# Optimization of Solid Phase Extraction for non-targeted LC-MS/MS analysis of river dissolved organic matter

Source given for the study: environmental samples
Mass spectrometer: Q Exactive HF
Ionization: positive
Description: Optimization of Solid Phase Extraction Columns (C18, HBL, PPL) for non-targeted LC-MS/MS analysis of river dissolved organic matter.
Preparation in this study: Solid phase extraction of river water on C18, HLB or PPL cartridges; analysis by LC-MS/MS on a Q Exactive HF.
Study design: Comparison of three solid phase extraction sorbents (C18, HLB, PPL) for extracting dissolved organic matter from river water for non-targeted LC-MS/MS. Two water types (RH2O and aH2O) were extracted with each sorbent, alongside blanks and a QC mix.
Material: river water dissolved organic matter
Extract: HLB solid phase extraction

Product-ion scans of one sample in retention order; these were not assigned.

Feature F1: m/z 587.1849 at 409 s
| M/Z | rel. int. |
| :-: | :-: |
| 53.9002 | 6 |
| 54.0163 | 10 |
| 471.1397 | 11 |
| 472.1439 | 5 |
| 484.1077 | 8 |
| 485.1164 | 159 |
| 486.1609 | 274 |
| 487.1330 | 10 |
| 499.1319 | 283 |
| 513.1474 | 35 |
| 514.1568 | 29 |
| 569.1734 | 6 |
| 572.1600 | 18 |
| 587.1844 | 999 |

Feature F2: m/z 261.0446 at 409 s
| M/Z | rel. int. |
| :-: | :-: |
| 204.9944 | 39 |
| 223.0051 | 999 |
| 236.9842 | 37 |
| 238.0288 | 43 |
| 241.0157 | 699 |
| 246.0211 | 948 |
| 252.0081 | 78 |
| 256.0391 | 188 |
| 261.0446 | 141 |

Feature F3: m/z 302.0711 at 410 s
| M/Z | rel. int. |
| :-: | :-: |
| 60.0449 | 29 |
| 204.9952 | 41 |
| 222.9798 | 16 |
| 223.0051 | 561 |
| 236.9833 | 15 |
| 238.0290 | 46 |
| 240.9878 | 16 |
| 241.0158 | 326 |
| 246.0211 | 999 |
| 252.0078 | 87 |
| 256.0394 | 154 |
| 261.0446 | 479 |
| 261.0767 | 15 |
| 264.0318 | 55 |
| 270.0186 | 25 |
| 279.0552 | 372 |
| 287.0471 | 40 |
| 302.0724 | 42 |

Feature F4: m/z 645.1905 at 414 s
| M/Z | rel. int. |
| :-: | :-: |
| 56.9034 | 33 |
| 57.9428 | 25 |
| 102.8971 | 26 |
| 110.8919 | 22 |
| 123.1586 | 28 |
| 135.8197 | 27 |
| 217.2289 | 193 |
| 303.3304 | 47 |
| 486.1668 | 61 |
| 499.1348 | 38 |
| 512.1404 | 580 |
| 544.1622 | 35 |
| 613.1655 | 54 |
| 645.1903 | 999 |

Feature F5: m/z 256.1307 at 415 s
| M/Z | rel. int. |
| :-: | :-: |
| 62.9374 | 34 |
| 95.1099 | 37 |
| 110.8543 | 33 |
| 180.9379 | 42 |
| 228.0856 | 52 |
| 236.0896 | 45 |
| 256.1306 | 999 |

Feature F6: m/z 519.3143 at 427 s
| M/Z | rel. int. |
| :-: | :-: |
| 74.0970 | 109 |
| 135.0815 | 55 |
| 240.7588 | 52 |
| 303.3114 | 51 |
| 303.3424 | 60 |
| 339.0305 | 55 |
| 389.2492 | 167 |
| 447.3017 | 999 |
| 519.3091 | 732 |

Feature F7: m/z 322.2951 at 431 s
| M/Z | rel. int. |
| :-: | :-: |
| 57.0706 | 95 |
| 74.0970 | 999 |
| 167.1439 | 46 |
| 185.1535 | 42 |
| 213.0804 | 41 |
| 250.2159 | 38 |
| 299.0602 | 109 |
| 307.2447 | 40 |

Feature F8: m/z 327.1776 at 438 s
| M/Z | rel. int. |
| :-: | :-: |
| 55.9788 | 35 |
| 69.0704 | 35 |
| 72.9091 | 36 |
| 81.0704 | 43 |
| 93.0701 | 55 |
| 95.0858 | 36 |
| 98.9851 | 41 |
| 109.1012 | 49 |
| 151.8707 | 43 |
| 171.1165 | 42 |
| 203.0803 | 46 |
| 230.0126 | 40 |
| 255.1561 | 119 |
| 281.1505 | 50 |
| 303.3309 | 64 |
| 309.1484 | 49 |
| 309.1859 | 36 |
| 327.1773 | 999 |

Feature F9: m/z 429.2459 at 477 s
| M/Z | rel. int. |
| :-: | :-: |
| 74.0974 | 64 |
| 133.1013 | 61 |
| 213.9265 | 59 |
| 262.0362 | 50 |
| 303.3184 | 68 |
| 371.2411 | 249 |
| 429.2459 | 999 |

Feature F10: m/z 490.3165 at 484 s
| M/Z | rel. int. |
| :-: | :-: |
| 53.9891 | 50 |
| 57.0706 | 81 |
| 66.0420 | 53 |
| 74.0971 | 999 |
| 112.9547 | 51 |
| 195.8074 | 50 |
| 217.0735 | 124 |
| 217.0991 | 338 |
| 303.3214 | 81 |

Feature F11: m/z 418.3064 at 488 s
| M/Z | rel. int. |
| :-: | :-: |
| 50.9837 | 44 |
| 57.0705 | 157 |
| 74.0970 | 999 |
| 81.9787 | 43 |
| 86.0605 | 197 |
| 103.8922 | 54 |
| 177.0921 | 64 |
| 179.1061 | 69 |
| 210.8202 | 50 |
| 218.8887 | 81 |
| 218.9135 | 107 |
| 233.1523 | 62 |
| 260.1641 | 201 |
| 345.2161 | 155 |

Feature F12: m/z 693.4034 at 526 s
| M/Z | rel. int. |
| :-: | :-: |
| 54.9665 | 74 |
| 219.9867 | 215 |
| 220.0088 | 75 |
| 332.0714 | 69 |
| 364.0619 | 62 |
| 563.3755 | 419 |
| 621.3802 | 629 |
| 635.3954 | 105 |
| 693.4111 | 999 |
